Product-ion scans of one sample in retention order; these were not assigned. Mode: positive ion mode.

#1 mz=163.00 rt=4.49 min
#ProductMz|Intensity (%)
105.0338|45.4
116.9663|30.3
139.9821|100.0

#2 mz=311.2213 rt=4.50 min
#ProductMz|Intensity (%)
105.0702|24.5
107.0857|33.9
109.1014|57.6
111.0807|33.5
119.0857|34.4
121.1014|33.0
123.0806|21.4
125.0961|25.3
127.1118|19.6
131.0854|24.7
133.1011|69.1
135.1167|39.0
137.0960|55.9
141.0908|20.6
149.0960|20.2
149.1327|20.9
151.1115|31.9
155.1065|55.6
159.1168|46.8
161.0961|20.2
163.1116|43.0
177.1273|35.5
223.1326|18.3
229.1946|19.1
247.2051|29.6
257.1896|41.6
275.2003|100.0
293.2105|76.1

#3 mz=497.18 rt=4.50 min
#ProductMz|Intensity (%)
125.0960|1.0
129.0523|1.6
157.0836|0.9
233.0781|18.7
277.0679|2.8
305.0994|1.0
375.1382|1.2
381.0938|15.7
497.1777|100.0

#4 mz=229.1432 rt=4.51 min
#ProductMz|Intensity (%)
109.1014|100.0
111.0807|3.3
119.0857|9.1
137.0961|5.9
155.1065|15.2
173.1172|18.6
229.1429|32.7

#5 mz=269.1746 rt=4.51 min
#ProductMz|Intensity (%)
105.0701|18.4
107.0857|62.6
109.0651|12.2
109.1013|23.4
111.0807|18.8
117.0700|24.0
119.0859|14.8
121.1013|57.3
123.1167|25.3
125.0960|10.4
127.1118|9.3
131.0856|33.1
133.1011|46.3
135.0803|12.5
135.1166|51.4
149.0959|10.4
149.1323|82.3
151.1113|10.8
159.1167|100.0
161.1325|20.1
165.1269|10.8
177.1270|39.7
179.1435|15.3
195.1375|19.3
205.1950|15.7
215.1793|10.0
233.1898|9.7
269.1736|68.4

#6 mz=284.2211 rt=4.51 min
#ProductMz|Intensity (%)
109.1014|2.6
112.1123|3.5
238.2161|16.1
248.2000|4.1
256.2267|100.0
266.2111|44.3
284.2214|86.8

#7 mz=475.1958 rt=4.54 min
#ProductMz|Intensity (%)
105.0337|18.1
117.0910|3.5
125.0963|2.2
149.0232|6.2
149.0596|100.0
163.0750|11.5
193.0858|8.3

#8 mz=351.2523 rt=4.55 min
#ProductMz|Intensity (%)
105.0701|69.1
107.0858|72.5
109.1013|52.0
119.0857|81.7
121.1012|51.0
125.0962|28.1
133.1011|65.9
135.1167|63.1
137.0962|24.8
145.1011|24.4
147.1166|70.7
149.0594|28.4
149.1325|43.0
151.1115|51.4
161.1322|100.0
163.1117|24.7
163.1478|24.3
165.1272|25.7
171.1164|26.9
175.1479|50.2
185.1318|24.3
195.0996|24.5
231.2104|27.8
241.1945|44.6
249.2215|24.3
259.2054|82.2
277.2155|86.7
351.2528|63.8

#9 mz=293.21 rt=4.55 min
#ProductMz|Intensity (%)
105.0701|21.4
107.0858|36.2
109.0651|11.9
109.1015|21.9
111.0808|13.9
119.0857|23.8
121.1014|22.1
123.0806|21.0
125.0963|19.2
131.0856|13.4
133.1012|28.0
135.1170|15.3
137.0961|52.9
145.1009|26.2
147.1169|19.1
149.0960|33.5
151.1116|100.0
159.1166|21.5
163.1115|53.2
165.1272|17.6
173.1320|14.4
177.1271|28.5
187.1113|12.7
191.1431|13.6
223.1326|47.4
257.1897|13.6
275.2004|66.0
293.2102|64.0

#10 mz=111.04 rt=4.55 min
#ProductMz|Intensity (%)
111.0445|42.6
111.0807|100.0
111.0919|19.7

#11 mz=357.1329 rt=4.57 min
#ProductMz|Intensity (%)
105.0338|26.2
105.0702|2.3
109.1012|3.2
119.0493|2.8
147.0440|15.8
149.0596|100.0
163.1112|2.8
191.0700|84.0
339.1901|2.3

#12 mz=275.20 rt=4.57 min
#ProductMz|Intensity (%)
105.0702|33.8
107.0858|17.5
109.1014|8.8
117.0698|7.5
119.0856|25.5
121.0650|5.3
121.1013|11.6
123.0806|7.2
131.0854|13.8
133.1012|40.4
135.0804|6.3
135.1165|7.6
145.1009|17.7
147.1168|28.3
149.0961|12.1
159.1167|14.3
161.1320|11.6
163.1119|8.7
171.1162|6.3
173.1323|7.9
177.1272|6.3
183.1166|7.0
187.1114|6.1
199.1118|8.8
229.1943|6.4
239.1792|7.8
257.1897|18.9
275.2000|100.0

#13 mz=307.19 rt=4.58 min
#ProductMz|Intensity (%)
105.0703|14.9
107.0494|15.8
107.0857|23.3
109.0653|20.0
109.1017|26.6
119.0855|16.4
123.0804|20.4
125.0958|19.1
131.0855|15.6
133.1012|17.7
135.0801|22.0
137.0961|16.1
145.1010|15.3
149.0950|19.1
153.0909|17.3
163.0748|23.1
163.1113|15.8
165.0903|21.7
173.0958|18.6
177.0912|14.7
179.1061|19.7
191.1063|31.9
205.1224|14.7
243.1739|24.6
261.1849|36.2
271.1701|25.0
289.1797|85.4
307.1891|100.0

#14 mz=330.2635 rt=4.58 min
#ProductMz|Intensity (%)
105.0702|22.0
107.0857|37.9
109.1014|83.0
111.0807|23.4
119.0855|33.8
121.1013|31.4
123.1167|23.0
125.0961|93.7
133.1008|21.6
135.0802|13.4
135.1167|28.0
137.0961|20.3
139.1114|17.2
147.1162|21.8
149.1323|19.9
151.1116|20.1
153.0907|19.2
155.1064|41.5
157.0858|12.6
161.1324|22.7
171.1018|30.5
173.1171|38.9
175.0963|16.7
189.1118|80.1
231.2100|11.3
241.1950|11.9
259.2057|22.4
277.2158|100.0

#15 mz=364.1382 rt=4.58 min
#ProductMz|Intensity (%)
105.0337|54.1
149.0596|100.0
181.0493|38.9

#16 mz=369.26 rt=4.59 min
#ProductMz|Intensity (%)
105.0338|13.6
105.0702|2.2
107.0858|4.5
109.1014|10.7
119.0856|2.8
121.1013|3.4
123.1167|3.6
125.0961|3.7
133.1009|3.5
135.1168|3.4
147.1167|2.7
149.0596|36.9
149.1322|2.0
151.1118|3.4
155.1067|3.0
157.0256|2.3
163.0752|2.6
173.1174|4.1
217.0468|100.0
229.1431|9.1
259.2050|2.3
277.2160|10.3
351.1562|2.0
369.2618|8.0

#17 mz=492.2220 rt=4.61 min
#ProductMz|Intensity (%)
105.0338|31.3
117.0911|8.7
149.0232|34.9
149.0596|100.0
163.0752|84.1
193.0493|2.7
193.0858|12.6
295.1177|2.1

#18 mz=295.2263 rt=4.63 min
#ProductMz|Intensity (%)
105.0701|28.1
107.0858|62.0
109.1014|54.9
111.0807|15.2
119.0856|34.5
121.1013|42.4
123.0806|12.6
123.1169|17.0
125.0962|61.9
133.1011|34.9
135.0804|15.1
135.1167|34.4
137.0962|17.1
139.1116|13.7
147.1166|29.2
149.1322|20.4
151.1117|35.0
161.1323|19.4
163.1116|13.7
165.1274|14.6
175.1115|14.6
175.1481|12.7
179.1430|12.8
193.1220|12.8
221.1170|18.9
259.2054|13.7
277.2157|100.0
295.2264|27.9

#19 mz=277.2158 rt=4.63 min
#ProductMz|Intensity (%)
105.0703|14.4
107.0858|35.3
109.1013|19.1
119.0856|18.0
121.1013|32.9
131.0853|7.2
133.1010|18.5
135.1167|35.2
137.0962|5.8
145.1010|7.3
147.1168|18.9
149.1324|27.4
151.1118|9.6
159.1165|6.2
161.1322|16.5
163.1114|9.1
163.1477|10.9
165.1274|10.1
171.1168|8.5
175.1483|8.6
185.1322|7.9
207.1384|6.6
217.1942|7.2
221.1530|7.2
231.2096|6.2
241.1947|11.1
259.2050|18.7
277.2158|100.0

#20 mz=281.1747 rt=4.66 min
#ProductMz|Intensity (%)
105.0704|11.1
107.0857|61.5
109.0653|11.2
109.1014|28.3
111.0441|10.9
111.1172|10.5
119.0860|23.2
121.0648|22.6
121.1014|18.8
123.0805|13.4
123.1169|12.6
125.0958|10.2
127.1118|87.9
133.1013|15.6
135.0803|75.4
135.1169|17.4
137.0960|17.2
145.1012|9.5
147.0800|10.1
147.1171|20.0
149.0596|31.5
151.1116|10.1
161.1326|14.2
165.0908|14.5
181.0856|100.0
221.1538|6.4
263.1647|13.0
263.2010|33.8

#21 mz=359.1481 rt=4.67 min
#ProductMz|Intensity (%)
105.0338|57.3
107.0494|2.4
121.0285|79.9
163.0752|83.7
179.0701|100.0

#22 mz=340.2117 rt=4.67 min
#ProductMz|Intensity (%)
107.0858|5.9
109.1017|6.2
135.0804|5.2
153.0911|13.5
165.0910|2.4
171.1011|5.6
179.0700|7.4
179.1060|4.9
195.1011|9.8
203.1064|5.0
207.1018|6.5
219.1377|13.0
221.1170|81.0
241.1581|5.2
259.1691|44.8
269.1544|2.4
277.1799|17.2
287.1638|100.0
305.1743|22.0
323.1855|5.3

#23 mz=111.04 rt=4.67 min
#ProductMz|Intensity (%)
111.0442|37.7
111.0806|100.0
111.0920|20.3

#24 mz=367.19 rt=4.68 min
#ProductMz|Intensity (%)
125.0964|3.1
134.9838|3.1
152.9946|14.6
162.9789|17.5
180.9894|100.0
199.0001|5.0
237.0519|4.6
275.2002|5.3
293.2104|13.2

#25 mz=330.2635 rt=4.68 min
#ProductMz|Intensity (%)
105.0702|33.5
107.0858|51.8
109.1014|100.0
111.0806|18.3
117.0700|16.4
119.0855|39.5
121.1012|49.5
123.1170|34.4
125.0963|40.4
131.0856|18.5
133.1009|46.1
135.1168|55.4
137.0960|20.4
139.1117|55.5
147.1169|33.7
149.1323|60.6
151.1117|18.2
155.1066|43.2
159.1168|27.4
161.1324|28.7
173.1174|50.3
177.1270|17.4
189.1122|19.1
193.1221|24.6
195.1377|40.9
259.2057|19.8
277.2157|92.1
295.2263|17.3

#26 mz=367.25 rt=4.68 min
#ProductMz|Intensity (%)
107.0858|2.2
109.1016|2.3
125.0961|3.9
134.9840|3.5
152.9946|15.0
162.9789|17.1
163.1116|2.0
180.9895|100.0
199.0001|5.3
237.0521|4.0
275.1999|6.1
293.2106|14.6
367.2471|4.7

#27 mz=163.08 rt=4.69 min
#ProductMz|Intensity (%)
105.0338|87.9
107.0859|2.0
116.9663|28.7
139.9820|100.0

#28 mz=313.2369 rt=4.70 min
#ProductMz|Intensity (%)
105.0700|7.5
107.0858|13.2
109.1014|18.4
111.0807|4.7
113.0962|8.7
119.0856|7.8
121.1013|12.2
123.1170|7.0
125.0961|12.5
127.1118|5.5
133.1010|17.0
135.1166|9.4
137.0962|5.5
139.1115|8.0
147.1166|10.9
149.0959|5.9
149.1325|6.3
151.1117|17.5
161.1322|6.1
165.1273|18.1
179.1433|5.3
185.1176|4.5
189.1124|5.0
259.2053|7.3
268.2625|4.5
277.2158|84.4
295.2262|100.0
295.2815|5.7

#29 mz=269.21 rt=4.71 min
#ProductMz|Intensity (%)
107.0858|53.1
109.1014|40.7
111.0807|8.4
113.0599|45.9
119.0858|20.0
121.1013|100.0
123.1169|41.8
125.0962|32.1
131.0859|20.0
133.1013|18.6
135.0805|17.7
135.1167|47.7
137.0963|15.3
145.1012|17.5
149.0967|24.7
149.1325|25.8
155.1071|24.9
159.1165|16.4
167.1067|21.4
191.1789|21.5
195.1017|19.3
205.1947|22.5
209.1892|16.8
215.1796|33.2
223.2058|27.1
233.1899|28.7
246.0504|14.0
251.2007|30.3

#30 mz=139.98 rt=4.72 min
#ProductMz|Intensity (%)
111.9685|4.8
116.9661|100.0
139.9821|66.5

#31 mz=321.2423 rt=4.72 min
#ProductMz|Intensity (%)
105.0702|14.4
107.0858|16.2
109.0651|16.8
109.1015|13.0
119.0858|13.9
121.1013|8.2
125.0962|10.4
131.0854|10.5
133.1011|15.4
135.0802|7.3
135.1167|10.4
145.1011|10.5
147.1167|7.3
161.1325|7.9
163.1481|8.1
165.1273|100.0
173.1323|7.6
177.1271|14.7
179.1429|8.3
187.1474|10.7
191.1432|10.0
205.1585|13.6
237.1484|23.4
243.2107|9.6
261.2210|70.8
285.2206|8.6
303.2311|55.4
321.2421|62.9

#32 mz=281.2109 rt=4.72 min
#ProductMz|Intensity (%)
105.0702|8.6
107.0858|24.6
109.1015|26.1
119.0858|14.4
121.0648|7.8
121.1014|12.3
123.0806|7.3
125.0960|8.9
127.1118|26.2
133.1010|10.1
135.0804|20.0
135.1168|9.4
137.0959|27.5
147.1168|13.5
149.0594|7.8
149.0960|9.3
149.1324|5.8
151.1117|64.0
161.1323|8.5
165.1274|13.9
171.1162|6.9
181.0858|22.6
217.1592|6.7
217.1945|6.4
235.2056|8.1
245.1892|8.9
263.2002|100.0
281.2105|96.3

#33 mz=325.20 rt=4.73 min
#ProductMz|Intensity (%)
105.0702|16.6
107.0859|31.5
109.0648|9.5
109.1014|100.0
111.0808|13.6
117.0698|8.4
119.0856|27.8
121.1012|28.6
123.0802|14.8
125.0961|49.2
131.0855|8.4
133.1013|25.0
135.0805|18.2
135.1168|22.6
137.0960|45.1
145.1012|17.0
147.1171|10.6
151.1118|14.7
153.0906|23.1
155.1066|43.4
163.1114|17.1
165.0908|9.6
189.1121|12.2
193.1219|9.0
209.1175|11.4
261.1841|17.5
289.1794|25.4
307.1906|16.2

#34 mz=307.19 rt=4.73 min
#ProductMz|Intensity (%)
105.0700|29.4
107.0494|31.6
107.0858|34.2
109.0652|23.0
109.1014|60.9
119.0857|37.6
121.1014|29.7
125.0962|45.7
131.0858|25.1
133.1010|34.3
135.0805|35.8
137.0960|29.2
145.1011|33.3
151.1116|93.3
153.0905|41.9
163.0756|25.7
163.1115|36.7
173.1328|23.3
177.0913|27.6
191.1060|41.9
191.1429|22.0
205.1221|30.0
243.1740|20.5
261.1845|44.1
271.1685|28.3
289.1797|79.0
289.2158|49.3
307.1885|100.0

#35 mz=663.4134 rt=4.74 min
#ProductMz|Intensity (%)
211.0633|4.4
213.0795|14.0
229.0744|61.7
231.0900|10.4
243.0901|12.4
247.0849|27.2
261.1003|5.3
269.1056|4.0
285.1000|2.6
333.1725|12.4
335.2196|3.5
351.1830|70.3
369.1944|100.0
387.2042|6.7
663.4123|7.9

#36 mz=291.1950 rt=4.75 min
#ProductMz|Intensity (%)
107.0494|14.8
107.0857|17.2
109.1014|35.2
119.0856|19.0
121.1013|15.1
125.0960|11.5
131.0856|11.3
135.0805|12.1
135.1167|10.6
137.0960|57.7
145.1009|22.6
147.0802|16.2
149.0958|12.6
161.1321|9.4
163.1116|44.0
165.0909|23.8
171.1165|18.8
173.0958|18.1
173.1173|10.7
179.1065|28.3
189.1272|33.4
191.1065|17.9
193.1222|9.4
207.1377|88.8
245.1897|62.3
255.1743|14.3
273.1845|48.0
291.1950|100.0

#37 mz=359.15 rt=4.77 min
#ProductMz|Intensity (%)
105.0338|64.0
107.0495|2.4
121.0286|83.8
163.0752|83.9
179.0701|100.0

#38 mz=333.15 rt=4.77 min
#ProductMz|Intensity (%)
105.0338|17.8
106.0371|7.3
149.0596|100.0
150.0630|92.2
229.0745|3.0

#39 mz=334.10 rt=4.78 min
#ProductMz|Intensity (%)
105.0337|95.2
106.0370|3.9
149.0595|100.0
150.0628|17.9
151.0649|11.0
179.0012|7.2
197.0118|25.1
215.0222|7.6
267.0533|16.8
285.0639|3.7
327.0530|3.9
334.0953|2.4

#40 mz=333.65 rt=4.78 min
#ProductMz|Intensity (%)
105.0337|50.9
106.0370|5.5
149.0595|100.0
150.0628|59.4
151.0648|3.9
179.0012|3.2
197.0118|11.6
215.0223|3.0
267.0534|7.6

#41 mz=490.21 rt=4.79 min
#ProductMz|Intensity (%)
105.0338|86.7
106.0371|2.8
125.0963|2.1
149.0596|100.0
150.0630|3.6
195.0489|2.4
197.0119|9.9
215.0226|2.8
229.0749|4.6
247.0848|2.6
263.0937|4.0
267.0534|15.1
273.0771|6.0
285.0643|3.1
327.0517|3.8
334.0955|76.9
345.0639|5.2
353.0677|2.5
371.0797|28.4
389.0904|5.2
475.1057|76.2
476.1096|6.7

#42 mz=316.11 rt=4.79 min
#ProductMz|Intensity (%)
105.0338|24.6
106.0371|15.5
149.0596|100.0
150.0629|97.9

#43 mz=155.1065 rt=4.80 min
#ProductMz|Intensity (%)
107.0859|5.9
109.0651|5.3
109.1015|100.0
111.0807|18.4
113.9639|21.4
119.0857|7.1
131.9743|6.5
137.0956|12.1
137.1324|2.4
155.1064|15.2

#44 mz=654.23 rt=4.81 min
#ProductMz|Intensity (%)
337.1040|52.5
338.1075|100.0
339.1100|99.6
340.1126|54.0

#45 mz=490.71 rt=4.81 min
#ProductMz|Intensity (%)
105.0338|86.7
106.0370|2.7
149.0596|100.0
150.0629|4.4
179.0015|2.9
197.0119|9.4
215.0226|2.8
267.0536|12.3
273.0771|5.7
285.0635|3.0
327.0528|4.1
334.0955|63.2
345.0634|5.8
353.0669|2.2
371.0796|30.3
372.0847|2.4
389.0907|4.3
475.1057|76.0
476.1091|8.0

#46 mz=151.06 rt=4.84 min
#ProductMz|Intensity (%)
105.0338|71.1
106.0371|59.9
107.0396|100.0

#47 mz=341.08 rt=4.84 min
#ProductMz|Intensity (%)
105.0338|100.0
148.9886|6.8
149.0596|78.8
150.0630|2.4
180.9776|2.9
192.9777|2.1
210.9889|6.6
211.9877|2.4
218.9937|6.2
237.0043|17.4
263.0201|14.1
264.0184|2.1
281.0306|25.3
282.0307|2.8

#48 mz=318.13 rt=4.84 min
#ProductMz|Intensity (%)
105.0338|23.7
106.0371|23.8
107.0397|7.3
108.0412|3.1
149.0596|69.3
150.0629|100.0
151.0650|74.0
152.0675|45.0

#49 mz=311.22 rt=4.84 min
#ProductMz|Intensity (%)
105.0702|23.4
107.0496|20.3
107.0858|33.6
109.0648|16.5
109.1014|43.3
111.0805|26.5
119.0857|37.5
121.1013|31.4
123.0806|35.3
125.0960|36.9
131.0855|17.7
133.1011|40.3
135.1170|21.8
137.0959|67.5
139.1118|16.1
145.1014|18.4
147.1165|18.8
149.0959|20.2
151.1116|47.4
155.1065|56.4
159.1164|24.4
163.1115|24.6
177.1275|25.9
223.1322|17.2
247.2055|17.8
257.1900|15.5
275.2000|61.4
293.2107|100.0

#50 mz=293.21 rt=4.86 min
#ProductMz|Intensity (%)
105.0702|6.3
107.0857|7.7
109.1014|8.0
119.0856|6.7
121.1013|6.3
123.0806|6.7
125.0960|4.6
131.0857|5.1
133.1011|6.9
135.0804|3.9
135.1167|3.7
137.0960|8.5
141.0910|3.6
145.1010|6.1
147.1166|4.3
149.0961|8.9
151.1116|100.0
155.1066|3.7
159.1168|6.1
163.1116|11.0
165.1273|6.0
177.1274|13.5
187.1119|3.9
223.1326|8.2
247.2049|4.7
257.1897|5.0
275.2001|12.6
293.2106|32.7

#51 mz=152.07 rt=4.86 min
#ProductMz|Intensity (%)
105.0338|6.3
106.0371|21.0
107.0394|8.9
108.0413|21.9
152.0676|100.0

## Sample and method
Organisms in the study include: Homo sapiens, Felis catus
Mass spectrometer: qExactive
Preparation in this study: Swabs extracted 2 h in 70% methanol, dried, redissolved in methanol; Vanquish UHPLC C18 Kinetex column, water/acetonitrile with 0.1% formic acid gradient, QExactive positive mode data-dependent MS/MS.
Extract: 70% methanol swab extract
Method: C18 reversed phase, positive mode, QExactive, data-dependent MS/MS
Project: Fermentation Festival Samples GNPS
